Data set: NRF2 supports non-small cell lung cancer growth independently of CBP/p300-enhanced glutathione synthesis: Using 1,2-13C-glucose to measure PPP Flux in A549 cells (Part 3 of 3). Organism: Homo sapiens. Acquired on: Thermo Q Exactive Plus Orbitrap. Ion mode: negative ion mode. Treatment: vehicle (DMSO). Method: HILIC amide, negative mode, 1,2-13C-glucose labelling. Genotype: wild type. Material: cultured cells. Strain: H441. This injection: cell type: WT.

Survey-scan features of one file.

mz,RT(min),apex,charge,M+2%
580.059,4.40,1.5e6,-,-
305.195,4.40,1.3e6,-,-
483.134,4.40,4.3e5,-,-
730.050,4.41,2.0e6,-,-
142.011,4.41,1.5e6,-,-
306.019,4.41,1.1e6,-,-
539.022,4.41,1.1e6,-,-
469.002,4.41,7.7e5,-,-
469.357,4.41,6.6e5,-,-
109.985,4.41,4.1e5,-,-
197.006,4.41,1.4e6,-,-
372.998,4.41,5.2e5,-,-
95.980,4.41,4.5e5,-,-
238.031,4.41,3.9e6,-,-
648.047,4.41,3.8e6,1,-
300.992,4.41,7.7e5,-,-
223.011,4.41,6.8e5,-,-
812.054,4.42,6.1e5,-,-
218.988,4.42,5.2e5,-,-
464.998,4.42,4.7e5,-,-
731.054,4.42,4.4e5,-,-
70.449,4.42,3.6e5,-,-
102.055,4.42,1.6e6,-,-
115.003,4.42,7.6e5,-,-
166.043,4.43,7.7e5,-,-
382.995,4.43,7.0e5,-,-
430.068,4.43,1.1e6,-,-
512.072,4.43,8.2e5,-,-
524.005,4.43,3.5e5,-,-
184.058,4.44,2.2e6,-,-
305.042,4.44,1.5e6,-,-
79.450,4.44,1.2e6,-,-
348.065,4.44,9.5e5,-,-
165.040,4.44,7.7e5,-,-
70.450,4.44,4.5e5,-,-
68.781,4.44,4.3e5,-,-
636.044,4.44,4.1e5,-,-
550.613,4.44,3.6e5,-,-
304.851,4.45,1.4e6,-,-
386.780,4.45,1.1e6,-,-
222.912,4.45,7.0e5,-,-
387.060,4.45,5.9e5,-,-
308.031,4.45,5.2e5,-,-
112.050,4.45,3.9e5,-,-
223.031,4.45,7.9e5,-,-
305.000,4.45,8.8e5,-,-
468.700,4.45,5.9e5,-,-
454.997,4.45,5.2e5,-,-
118.968,4.45,5.1e5,-,-
387.006,4.46,1.5e6,-,-
305.047,4.46,6.0e5,-,-
124.000,4.46,4.8e6,-,-
61.338,4.47,6.2e5,-,-
155.032,4.47,5.7e5,-,-
119.034,4.47,4.6e5,-,-
305.005,4.47,2.0e6,-,-
126.995,4.47,6.5e5,-,-
152.995,4.48,7.8e5,-,-
95.980,4.48,5.0e5,-,-
112.050,4.48,4.8e5,-,-
212.054,4.48,3.8e5,-,-
548.110,4.48,1.2e6,-,-
99.005,4.48,6.7e5,-,-
469.358,4.48,4.6e5,-,-
712.117,4.48,4.3e5,-,-
644.130,4.48,4.2e6,1,-
302.101,4.48,2.6e6,-,-
726.133,4.48,2.4e6,-,-
466.107,4.48,1.7e6,-,-
544.112,4.48,1.6e6,-,-
384.104,4.48,1.4e6,-,-
246.042,4.48,7.0e5,-,-
62.459,4.48,3.3e5,-,-
380.106,4.49,3.3e6,1,-
462.109,4.49,2.5e6,1,-
808.136,4.49,1.1e6,1,-
284.087,4.49,7.9e5,-,-
630.114,4.49,7.6e5,-,-
283.264,4.49,5.0e5,-,-
372.998,4.49,4.3e5,-,-
99.005,4.49,9.1e5,-,-
127.046,4.49,6.2e5,-,-
179.055,4.49,3.9e5,-,-
309.068,4.50,1.5e6,-,-
708.118,4.50,3.7e5,-,-
391.071,4.50,1.3e6,-,-
141.029,4.50,9.4e5,-,-
626.115,4.50,8.8e5,-,-
555.077,4.50,7.6e5,-,-
637.081,4.50,6.4e5,-,-
473.074,4.51,1.4e6,-,-
305.196,4.51,1.1e6,-,-
387.274,4.51,9.3e5,-,-
223.127,4.51,6.9e5,-,-
119.016,4.51,1.4e6,-,-
79.450,4.51,6.5e5,-,-
95.980,4.51,3.6e5,-,-
179.037,4.52,6.1e5,-,-
142.074,4.52,3.3e5,-,-
195.050,4.52,9.8e5,-,-
196.054,4.52,4.2e5,-,-
197.057,4.52,1.7e6,-,-
158.938,4.52,5.1e5,-,-
551.055,4.52,4.8e5,-,-
138.970,4.52,4.1e5,-,-
94.979,4.52,3.8e5,-,-
636.043,4.52,3.7e5,-,-
362.982,4.54,5.4e5,-,-
231.060,4.54,3.8e5,-,-
126.954,4.54,5.6e5,-,-
386.780,4.55,8.5e5,-,-
554.040,4.55,7.6e5,-,-
468.700,4.55,5.0e5,-,-
649.009,4.55,4.2e5,-,-
258.071,4.55,4.0e5,-,-
268.041,4.55,1.9e6,-,-
304.851,4.55,1.1e6,-,-
172.022,4.55,1.0e6,-,-
187.041,4.55,7.6e5,-,-
79.450,4.55,7.4e5,-,-
222.912,4.55,6.9e5,-,-
223.011,4.55,6.8e5,-,-
61.338,4.55,6.8e5,-,-
223.005,4.55,3.4e5,-,-
295.052,4.55,2.7e6,-,-
459.059,4.55,2.3e6,-,-
445.043,4.55,6.0e5,-,-
181.009,4.55,4.5e5,-,-
454.997,4.55,4.3e5,-,-
377.055,4.56,2.6e6,-,-
199.033,4.56,1.2e6,-,-
114.018,4.56,7.0e5,-,-
126.995,4.56,5.2e5,-,-
317.034,4.56,3.9e5,-,-
113.034,4.56,1.1e6,-,-
526.988,4.56,3.6e5,-,-
542.061,4.57,4.6e6,1,9
282.036,4.57,1.3e6,-,-
148.051,4.57,1.2e6,-,-
706.068,4.57,1.2e6,1,-
78.958,4.57,7.8e5,-,-
364.039,4.57,7.7e5,-,-
528.046,4.57,6.2e5,-,-
400.036,4.57,6.0e5,-,-
678.053,4.57,3.3e6,-,-
624.065,4.57,2.6e6,-,-
788.072,4.57,8.4e5,-,-
140.011,4.57,5.7e5,-,-
363.040,4.57,5.2e5,-,-
760.057,4.58,1.0e6,-,-
610.049,4.58,5.5e5,-,-
66.229,4.58,3.7e5,-,-
418.028,4.58,2.4e6,-,-
446.042,4.58,9.1e5,-,-
664.037,4.58,6.0e5,-,-
272.089,4.58,5.7e5,-,-
609.047,4.58,3.7e5,-,-
623.062,4.59,2.6e6,-,-
396.046,4.59,2.5e6,1,-
492.065,4.59,1.2e6,-,-
705.066,4.59,7.7e5,-,-
679.056,4.59,7.7e5,1,-
625.068,4.59,7.6e5,-,-
405.066,4.59,6.4e5,-,-
679.106,4.59,4.8e5,-,-
787.068,4.59,4.4e5,-,-
744.056,4.59,3.3e5,-,-
359.045,4.59,3.1e6,1,-
337.063,4.59,2.8e6,-,-
315.081,4.59,2.7e6,-,-
541.059,4.59,2.7e6,-,-
523.051,4.59,2.4e6,1,25
441.048,4.59,2.3e6,1,-
497.094,4.59,2.2e6,1,22
500.031,4.59,1.7e6,-,-
605.054,4.59,1.7e6,1,-
103.058,4.59,1.1e6,-,-
582.034,4.59,1.0e6,-,-
443.055,4.59,9.5e5,-,-
150.058,4.59,9.1e5,-,-
687.058,4.59,9.1e5,-,-
317.088,4.59,7.9e5,-,-
607.061,4.59,5.7e5,-,-
238.022,4.59,4.7e5,-,-
254.044,4.59,4.7e5,-,-
172.040,4.59,4.1e5,-,-
236.015,4.59,3.7e6,-,-
318.018,4.59,3.1e6,1,19
112.984,4.59,2.2e6,-,-
519.076,4.59,2.2e6,1,27
400.021,4.59,2.2e6,-,-
482.024,4.59,1.8e6,1,17
361.052,4.59,1.1e6,-,-
339.069,4.59,7.6e5,-,-
402.028,4.59,5.1e5,-,-
660.047,4.60,3.7e6,1,19
580.050,4.60,1.7e6,1,-
646.031,4.60,7.7e5,-,-
728.034,4.60,4.9e5,-,-
158.911,4.60,4.0e5,-,-
769.061,4.60,3.6e5,-,-
141.023,4.60,4.3e6,-,-
579.047,4.60,1.8e6,-,-
564.028,4.60,1.5e6,-,-
742.050,4.61,1.7e6,-,-
305.041,4.61,1.1e6,-,-
117.258,4.62,3.4e5,-,-
222.062,4.62,3.4e6,1,-
159.029,4.62,7.7e5,-,-
155.032,4.62,5.0e5,-,-
222.910,4.62,5.0e5,-,-
61.338,4.62,4.1e5,-,-
140.961,4.63,4.8e6,-,-
523.001,4.63,1.1e6,-,-
304.847,4.63,7.5e5,-,-
386.776,4.63,6.1e5,-,-
372.998,4.63,4.3e5,-,-
129.018,4.63,3.8e5,-,-
87.008,4.63,3.5e6,-,-
141.025,4.63,1.8e6,-,-
99.008,4.63,1.4e6,-,-
687.008,4.63,5.0e5,-,-
117.018,4.64,9.8e5,-,-
362.982,4.64,4.8e5,-,-
554.041,4.64,3.9e5,-,-
68.781,4.64,3.4e5,-,-
140.963,4.64,4.1e6,-,-
125.023,4.64,2.2e6,-,-
112.984,4.64,2.0e6,-,-
141.031,4.64,9.3e5,-,-
97.028,4.64,5.9e5,-,-
291.016,4.64,5.3e5,-,-
539.022,4.64,4.7e5,-,-
144.023,4.64,4.2e5,-,-
701.024,4.65,4.3e6,1,-
305.196,4.65,1.1e6,-,-
879.045,4.65,8.9e5,-,-
387.273,4.65,8.4e5,-,-
79.450,4.65,8.0e5,-,-
223.127,4.65,7.4e5,-,-
386.993,4.65,6.6e5,-,-
118.968,4.65,4.5e5,-,-
468.695,4.65,3.5e5,-,-
797.043,4.65,3.8e6,1,-
482.025,4.65,1.5e6,-,-
401.131,4.65,1.2e6,-,-
305.009,4.65,1.2e6,-,-
783.026,4.65,1.0e6,-,-
485.004,4.65,6.8e5,-,-
61.338,4.65,6.1e5,-,-
359.120,4.65,6.0e5,-,-
305.000,4.65,5.9e5,-,-
469.358,4.65,5.1e5,-,-
79.449,4.65,3.8e5,-,-
236.015,4.66,3.0e6,-,-
70.338,4.66,1.9e6,-,-
318.018,4.66,1.8e6,-,-
400.021,4.66,1.6e6,-,-
214.033,4.66,9.4e5,-,-
469.064,4.66,7.1e5,-,-
567.006,4.66,5.5e5,-,-
95.980,4.66,5.0e5,-,-
223.031,4.66,7.4e5,-,-
617.062,4.67,3.6e6,-,-
275.034,4.67,2.7e6,-,-
699.066,4.67,2.7e6,-,-
357.037,4.67,2.7e6,-,-
439.040,4.67,1.9e6,-,-
370.052,4.67,1.6e6,-,-
521.044,4.67,1.1e6,-,-
452.055,4.67,9.1e5,-,-
134.036,4.67,4.7e5,-,-
124.041,4.67,3.0e6,-,-
610.971,4.67,2.5e6,-,-
350.945,4.67,2.4e6,-,-
288.049,4.67,1.4e6,-,-
432.948,4.67,1.4e6,-,-
355.079,4.67,1.3e6,-,-
468.946,4.67,8.4e5,-,-
268.942,4.67,4.1e6,-,-
430.990,4.67,3.7e6,-,-
506.902,4.67,3.2e6,-,-
408.925,4.67,3.1e6,-,-
111.026,4.67,2.5e6,-,-
154.061,4.67,2.2e6,-,-
342.979,4.67,2.1e6,-,-
242.965,4.67,1.5e6,-,-
484.920,4.67,1.3e6,-,-
334.972,4.67,9.8e5,-,-
206.045,4.67,8.8e5,-,-
155.001,4.67,8.1e5,-,-
230.986,4.67,3.5e5,-,-
484.837,4.68,4.9e6,-,-
326.922,4.68,4.1e6,-,-
380.851,4.68,4.0e6,-,-
184.980,4.68,3.9e6,-,-
304.940,4.68,3.8e6,-,-
245.002,4.68,3.6e6,-,-
220.899,4.68,3.0e6,-,-
380.935,4.68,3.0e6,-,-
446.881,4.68,2.8e6,-,-
246.960,4.68,2.7e6,-,-
302.903,4.68,2.6e6,-,-
244.918,4.68,2.6e6,-,-
402.917,4.68,2.5e6,-,-
284.916,4.68,1.7e6,-,-
468.863,4.68,1.7e6,-,-
566.839,4.68,1.4e6,-,-
251.010,4.68,1.2e6,-,-
252.968,4.68,1.2e6,-,-
160.961,4.68,1.1e6,-,-
306.898,4.68,1.0e6,-,-
386.943,4.68,7.8e5,-,-
544.857,4.68,7.1e5,-,-
273.971,4.68,6.6e5,-,-
61.987,4.68,5.8e5,-,-
169.006,4.68,4.0e5,-,-
576.805,4.68,4.5e6,-,-
222.936,4.68,4.1e6,-,-
280.921,4.68,2.9e6,-,-
560.831,4.68,2.1e6,-,-
598.787,4.68,2.1e6,-,-
204.925,4.68,1.7e6,-,-
340.859,4.68,1.2e6,-,-
161.997,4.68,1.1e6,-,-
277.033,4.68,8.8e5,-,-
148.982,4.68,8.3e5,-,-
144.987,4.68,8.1e5,-,-
251.989,4.68,6.4e5,-,-
522.876,4.68,5.7e5,-,-
286.929,4.68,5.5e5,-,-
554.823,4.69,4.1e6,-,-
318.877,4.69,2.7e6,-,-
218.932,4.69,1.1e6,-,-
338.892,4.69,6.2e5,-,-
300.936,4.69,4.2e5,-,-
436.869,4.69,4.0e5,-,-
538.850,4.69,2.2e6,-,-
652.801,4.69,2.0e6,-,-
516.867,4.69,1.5e6,-,-
630.818,4.69,1.3e6,-,-
636.826,4.69,1.1e6,-,-
181.942,4.69,5.4e5,-,-
296.895,4.70,3.2e6,-,-
396.908,4.70,2.1e6,-,-
316.910,4.70,1.6e6,-,-
297.931,4.70,1.2e6,-,-
97.973,4.70,1.1e6,-,-
614.844,4.70,6.5e5,-,-
534.846,4.70,4.2e5,-,-
750.777,4.70,3.6e5,-,-
80.962,4.70,1.2e6,-,-
510.859,4.70,1.3e6,-,-
95.980,4.70,8.0e5,-,-
534.805,4.70,7.7e5,-,-
232.902,4.70,7.1e5,-,-
62.963,4.70,3.4e5,-,-
307.080,4.70,3.3e5,-,-
436.828,4.71,1.7e6,-,-
175.035,4.71,1.1e6,-,-
330.879,4.71,7.8e5,-,-
294.928,4.71,7.5e5,-,-
313.044,4.71,6.8e5,-,-
390.900,4.71,5.9e5,-,-
376.927,4.71,4.7e5,-,-
132.945,4.71,3.4e5,-,-
316.054,4.71,1.2e6,-,-
412.025,4.71,8.0e5,-,-
317.058,4.71,7.6e5,-,-
261.029,4.71,6.1e5,-,-
278.950,4.72,3.2e6,-,-
512.823,4.72,2.8e6,-,-
314.048,4.72,2.6e6,-,-
428.856,4.72,6.8e5,-,-
337.906,4.72,6.1e5,-,-
258.038,4.72,1.2e6,-,-
316.869,4.72,7.4e5,-,-
266.968,4.73,2.2e6,-,-
195.991,4.73,1.1e6,-,-
135.019,4.73,1.0e6,-,-
223.987,4.73,6.6e5,-,-
150.979,4.73,6.1e5,-,-
414.032,4.73,3.7e5,-,-
334.880,4.73,3.5e6,-,-
268.975,4.73,1.1e6,-,-
563.124,4.74,2.6e6,1,22
96.972,4.74,2.4e6,-,-
130.086,4.74,1.5e6,-,-
65.013,4.74,1.3e6,-,-
91.030,4.74,1.2e6,-,-
238.964,4.74,5.6e5,-,-
166.985,4.74,3.2e6,-,-
140.986,4.74,9.8e5,-,-
236.957,4.74,8.7e5,-,-
264.963,4.74,4.4e5,-,-
123.979,4.74,4.1e5,-,-
281.058,4.74,4.1e5,-,-
271.954,4.74,3.5e5,-,-
427.007,4.74,3.5e5,-,-
128.034,4.74,3.2e5,-,-
